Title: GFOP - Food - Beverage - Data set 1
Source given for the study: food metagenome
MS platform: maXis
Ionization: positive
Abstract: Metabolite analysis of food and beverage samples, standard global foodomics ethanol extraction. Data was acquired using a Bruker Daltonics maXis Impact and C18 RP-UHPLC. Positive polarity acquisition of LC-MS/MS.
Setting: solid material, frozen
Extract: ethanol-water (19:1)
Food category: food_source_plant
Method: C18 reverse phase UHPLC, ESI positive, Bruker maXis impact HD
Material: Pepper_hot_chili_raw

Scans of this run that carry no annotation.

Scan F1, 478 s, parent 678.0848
mz,intensity
309.279,100
283.263,28
133.086,27
310.283,24
481.262,21
569.312,20
525.289,19
177.111,14
307.264,14
89.060,12
613.343,12
676.396,11
437.238,10
657.367,9

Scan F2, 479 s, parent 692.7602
mz,intensity
309.279,100
133.086,29
569.318,21
283.263,20
525.289,17
481.263,14
613.341,14
310.281,13
177.112,12
437.238,11
657.363,8
393.209,7
89.058,6
307.263,6

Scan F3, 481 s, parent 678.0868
mz,intensity
309.279,100
133.086,19
283.264,19
310.284,17
569.312,17
525.293,14
481.262,13
89.061,13
613.340,9
437.237,8
177.112,7
657.368,7
307.265,5
284.267,5

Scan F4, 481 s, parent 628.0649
mz,intensity
309.279,100
133.086,25
310.282,20
89.060,16
177.111,10
283.262,9
569.312,5
481.263,5
525.287,5
87.045,4

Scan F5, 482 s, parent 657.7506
mz,intensity
309.279,100
133.086,24
310.282,19
89.060,14
177.112,11
481.260,7
283.263,7
569.315,6
525.286,6
613.339,5

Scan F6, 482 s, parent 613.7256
mz,intensity
309.279,100
133.086,29
310.282,26
89.060,17
273.112,10
177.111,9
283.262,7
525.289,6
437.237,5
271.097,4

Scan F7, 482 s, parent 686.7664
mz,intensity
309.279,100
133.085,24
310.282,21
89.060,13
177.112,10
569.320,6
283.264,6
525.289,5

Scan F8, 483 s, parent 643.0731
mz,intensity
309.277,100
133.085,25
310.281,23
89.060,16
177.111,7
283.263,6

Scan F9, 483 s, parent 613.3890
mz,intensity
309.278,100
133.085,24
310.281,20
89.060,16
177.111,10
283.262,5

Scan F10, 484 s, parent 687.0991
mz,intensity
309.278,100
133.085,30
310.281,26
89.060,11
177.112,9
283.263,8
569.313,5
265.253,4
525.284,4

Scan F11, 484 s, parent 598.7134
mz,intensity
309.278,100
133.085,30
310.281,24
89.060,17
177.111,10
265.253,5
283.264,4
481.260,4
155.069,4

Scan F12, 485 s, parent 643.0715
mz,intensity
309.277,100
133.085,25
310.280,23
89.059,15
177.112,8
